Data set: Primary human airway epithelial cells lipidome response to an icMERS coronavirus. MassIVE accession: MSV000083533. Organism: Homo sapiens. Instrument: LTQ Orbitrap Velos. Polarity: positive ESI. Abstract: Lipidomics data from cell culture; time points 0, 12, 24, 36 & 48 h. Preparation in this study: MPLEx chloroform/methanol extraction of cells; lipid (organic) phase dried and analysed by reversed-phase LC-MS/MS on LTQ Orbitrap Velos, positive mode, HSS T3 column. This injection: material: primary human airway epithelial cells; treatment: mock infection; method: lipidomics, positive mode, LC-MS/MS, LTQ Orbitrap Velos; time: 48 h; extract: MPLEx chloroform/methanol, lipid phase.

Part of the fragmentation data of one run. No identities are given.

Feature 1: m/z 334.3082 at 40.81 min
masses = np.array([97.1283,109.1250,111.0743,113.1212,115.0783,149.0936,166.9867,169.1255,171.2144,173.0566,216.1709,222.2315,248.9942,274.2977,276.1492,299.2176,316.3185,317.2237])
heights = np.array([173,166,170,181,184,101,153,173,238,104,100,130,312,98,114,159,999,776])

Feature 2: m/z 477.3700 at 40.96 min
masses = np.array([137.0830,313.3618,357.2525,364.3037,365.3369,389.3687,392.1151,403.2991,416.7851,417.4155,419.3343,420.2965,421.3405,433.4224,441.2820,459.3751,460.2764,477.3649])
heights = np.array([40,45,86,53,72,40,78,55,56,91,172,436,698,74,94,999,389,182])

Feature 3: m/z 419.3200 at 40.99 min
masses = np.array([91.0484,91.0545,117.0693,128.9937,144.1216,147.0041,149.0230,159.9997,167.0322,222.2124,306.1313,307.1350,362.1965,363.1982])
heights = np.array([29,37,173,26,27,27,999,27,34,23,58,127,192,674])

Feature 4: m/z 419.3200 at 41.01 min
masses = np.array([85.1023,127.0937,149.0129,167.0004,193.1494,261.2223,273.2080,275.1113,289.2057,293.1919,297.2912,361.2408,362.2833,363.2432,373.3860,383.3266,401.3626,402.4645])
heights = np.array([264,893,123,36,31,63,25,999,53,883,58,43,196,611,41,34,245,41])

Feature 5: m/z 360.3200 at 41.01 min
masses = np.array([99.0009,106.8891,111.0314,124.0608,152.0034,191.0835,249.0672,256.0572,305.1298,357.8893,360.3232])
heights = np.array([7,8,7,6,8,8,31,8,258,7,999])

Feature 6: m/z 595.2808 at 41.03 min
masses = np.array([137.1420,221.2138,239.1789,321.9630,367.2343,371.1167,457.4022,507.2826,523.1192,535.3901,537.4631,539.2908,558.9954,559.7746,575.1479,576.5287,577.6030,578.2874])
heights = np.array([12,15,461,299,16,32,15,14,13,25,18,15,10,17,11,80,280,999])

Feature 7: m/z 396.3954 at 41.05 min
masses = np.array([102.1091,130.0802,152.1938,181.0392,267.2227,284.3497,294.2214,311.1900,336.3651,337.1740,338.4163,340.3174,350.3899,352.3603,360.3429,368.4488,378.3473,379.2863])
heights = np.array([87,55,43,41,71,346,39,58,82,77,131,39,197,49,75,228,999,389])

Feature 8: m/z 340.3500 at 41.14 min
masses = np.array([171.2012,185.1879,213.2358,214.2260,227.2695,228.2070,241.2427,242.2187,255.2736,256.2643,269.2719,270.2779,303.3110,304.3352,305.3279,322.3453,323.3366,323.9519])
heights = np.array([16,23,24,21,33,24,28,28,26,29,20,29,52,198,468,340,999,53])

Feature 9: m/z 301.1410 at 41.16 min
masses = np.array([149.1097,153.1048,173.1766,179.1691,189.2336,208.0871,217.1182,226.2249,240.2683,241.1750,243.1732,255.1722,263.8648,264.9160,269.2313,273.2400,283.2769,284.2273])
heights = np.array([87,99,163,116,126,88,83,80,180,262,99,484,91,277,131,150,999,118])

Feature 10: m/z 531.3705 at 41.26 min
masses = np.array([292.3612,293.2218,349.3048,383.3445,413.3138,446.9852,457.2879,459.3759,473.4613,475.4892,487.6890,495.3220,499.5093,504.6639,512.2267,513.4343,514.3941,523.0115])
heights = np.array([98,136,95,82,113,155,201,279,153,615,220,120,348,85,99,999,230,198])

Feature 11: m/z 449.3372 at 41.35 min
masses = np.array([123.1539,140.1171,193.1689,255.1249,309.2961,333.4125,348.3838,375.4072,389.1633,391.4365,392.3903,393.2658,405.2680,413.4057,417.4633,431.4724,432.3686,433.3217])
heights = np.array([47,107,99,155,47,38,58,52,79,100,155,157,48,85,44,999,102,61])

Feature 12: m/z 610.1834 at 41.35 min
masses = np.array([149.0446,167.0551,221.0841,225.0426,239.0947,266.9986,281.0507,285.0092,299.0612,326.9642,344.9760,355.0695,359.0275,373.0809,400.9840,415.0358,418.9948,489.0545])
heights = np.array([160,52,258,26,165,31,104,280,223,13,48,999,12,21,105,93,68,24])

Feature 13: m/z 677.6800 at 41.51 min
masses = np.array([184.0972,304.3336,305.3228,338.2947,339.3268,340.3072,341.1198,593.0954,603.3152,617.5632,619.5396,621.3949,622.4753,642.0083,659.5327,660.3760,661.4683,666.5255])
heights = np.array([31,38,38,554,999,482,36,31,37,105,59,113,39,29,277,135,500,28])

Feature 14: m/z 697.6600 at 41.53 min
masses = np.array([573.6675,577.4705,578.5809,599.5151,600.5754,609.4493,612.4493,635.2081,637.4263,638.6731,639.4301,661.5258,662.5343,664.3825,679.5221,680.5201,681.6293,688.5654])
heights = np.array([108,249,61,999,280,68,95,73,145,229,82,97,74,67,574,447,79,69])

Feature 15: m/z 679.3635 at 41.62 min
masses = np.array([184.0838,401.2844,559.4333,591.5309,594.2793,618.6010,619.4475,620.4432,621.5122,623.4561,633.6783,635.5759,642.7456,643.6170,660.6911,661.5165,662.5638,670.7825])
heights = np.array([128,65,78,85,183,94,225,66,161,141,75,77,134,71,155,999,841,95])

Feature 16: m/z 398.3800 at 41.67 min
masses = np.array([100.9066,111.0437,118.1378,128.0706,145.9439,167.0398,221.2762,261.0097,310.3096,334.3459,338.3732,352.3564,368.3870,380.3878])
heights = np.array([50,84,45,98,50,59,42,52,58,52,92,151,155,999])

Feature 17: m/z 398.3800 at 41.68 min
masses = np.array([128.1274,199.0744,225.2408,286.3310,299.1758,312.3696,313.1086,324.4008,325.4055,336.2706,338.3828,339.2153,340.3421,354.2802,356.3908,368.3881,380.4026,381.3331])
heights = np.array([46,74,27,17,500,17,19,24,39,17,131,23,34,26,41,49,999,231])

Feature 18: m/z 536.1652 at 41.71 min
masses = np.array([117.0697,147.0655,149.0446,167.0551,221.0840,223.0632,225.0425,239.0944,281.0506,297.0822,299.0612,326.9647,341.0172,344.9758,355.0690,359.0279,415.0358,503.1056])
heights = np.array([10,21,481,147,97,99,36,71,518,13,999,41,76,186,24,149,409,29])

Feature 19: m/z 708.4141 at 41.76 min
masses = np.array([184.0701,185.0079,371.2064,609.5912,610.5912,621.4275,623.3129,632.7188,634.5139,647.3099,648.4160,649.3361,650.5197,663.3846,673.5940,689.5850,690.4620,691.4875])
heights = np.array([999,161,518,225,265,284,471,233,210,186,213,256,417,198,184,389,601,817])

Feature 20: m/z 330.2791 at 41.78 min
masses = np.array([148.1154,158.0571,192.9105,197.1810,210.0769,245.0648,254.1734,267.1344,270.2463,271.2556,284.2343,285.1916,286.1476,295.2480,299.2887,313.1919,314.0819,315.2963])
heights = np.array([126,139,109,109,283,270,393,276,482,211,125,120,148,455,97,999,210,115])

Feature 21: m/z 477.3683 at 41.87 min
masses = np.array([181.0962,193.1797,255.2395,389.3592,401.3704,403.3533,404.9584,415.3647,417.3752,419.4078,420.3528,421.3984,431.4675,441.4677,442.6957,459.3411,460.2933,461.3147])
heights = np.array([60,65,52,87,63,71,58,59,63,155,79,248,147,54,51,999,374,57])

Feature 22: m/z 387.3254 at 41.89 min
masses = np.array([173.0751,183.1073,187.1380,201.0837,201.8355,203.2066,219.0861,255.0968,325.3458,329.3087,331.1051,352.3086,369.3683,370.3267])
heights = np.array([95,10,10,999,21,15,84,12,19,19,32,79,131,335])

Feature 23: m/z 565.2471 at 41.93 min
masses = np.array([215.1967,223.0430,241.2643,271.2251,279.1036,311.3246,312.3694,313.2639,335.1876,453.1588,505.4747,509.2685,510.2150,521.4679,529.5613,546.6675,547.4953,548.4782])
heights = np.array([32,22,24,72,55,18,39,44,168,59,40,999,27,20,19,56,132,54])

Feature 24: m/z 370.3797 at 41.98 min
masses = np.array([97.0612,118.0889,135.1205,156.2005,201.9771,227.2543,268.3160,270.2989,310.3418,311.1936,312.2969,325.3843,328.1898,334.3356,335.2394,343.3536,352.4128,353.3455])
heights = np.array([19,21,22,26,74,38,27,29,125,27,51,69,61,33,44,26,999,214])

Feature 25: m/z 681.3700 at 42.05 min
masses = np.array([437.3628,441.3219,447.2264,533.4385,557.4705,561.5321,577.1822,596.3816,621.2980,622.3854,623.5482,625.4082,635.5464,649.6224,662.7437,663.4551,664.5433,673.1647])
heights = np.array([150,122,126,124,133,267,113,179,680,570,340,163,117,123,106,999,293,376])

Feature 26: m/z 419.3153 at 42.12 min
masses = np.array([71.0735,85.1076,113.0450,127.0753,141.1108,149.0197,167.0676,261.1068,273.7137,275.0771,279.2413,289.1586,293.1328,307.2855,359.1952,383.2691,401.4081,402.4449])
heights = np.array([80,207,24,682,23,65,10,38,19,999,10,64,434,17,13,12,59,10])

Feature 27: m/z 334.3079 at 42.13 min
masses = np.array([109.1183,113.1247,115.1158,157.0784,167.1452,180.1744,192.8959,197.0128,215.2306,247.2933,257.2859,288.3288,298.2822,299.2119,302.2640,316.3530,317.2503,325.8201])
heights = np.array([210,132,108,118,130,119,186,175,100,126,164,118,128,132,99,999,842,103])

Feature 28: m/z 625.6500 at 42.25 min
masses = np.array([312.2910,313.2972,314.3074,315.1940,370.2328,430.2781,505.5425,540.4716,541.3110,565.4789,567.4237,569.5037,581.6341,589.4185,591.3262,607.4172,608.4274])
heights = np.array([531,999,505,15,13,17,10,12,12,14,24,22,14,13,16,88,52])

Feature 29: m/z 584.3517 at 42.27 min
masses = np.array([207.0933,323.2209,341.2406,361.2331,371.2651,373.1679,401.3494,465.3416,483.4706,499.2530,521.5490,524.4747,525.4772,549.1068,552.3755,565.5610,566.5089,567.5058])
heights = np.array([84,106,34,103,222,217,55,43,44,70,39,43,41,60,45,114,426,999])

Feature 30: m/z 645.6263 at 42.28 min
masses = np.array([106.1410,113.0493,133.0853,167.9263,195.0889,297.8994,335.3110,455.1686,541.1948,547.7833,619.2289])
heights = np.array([333,386,999,332,408,379,342,431,403,410,471])
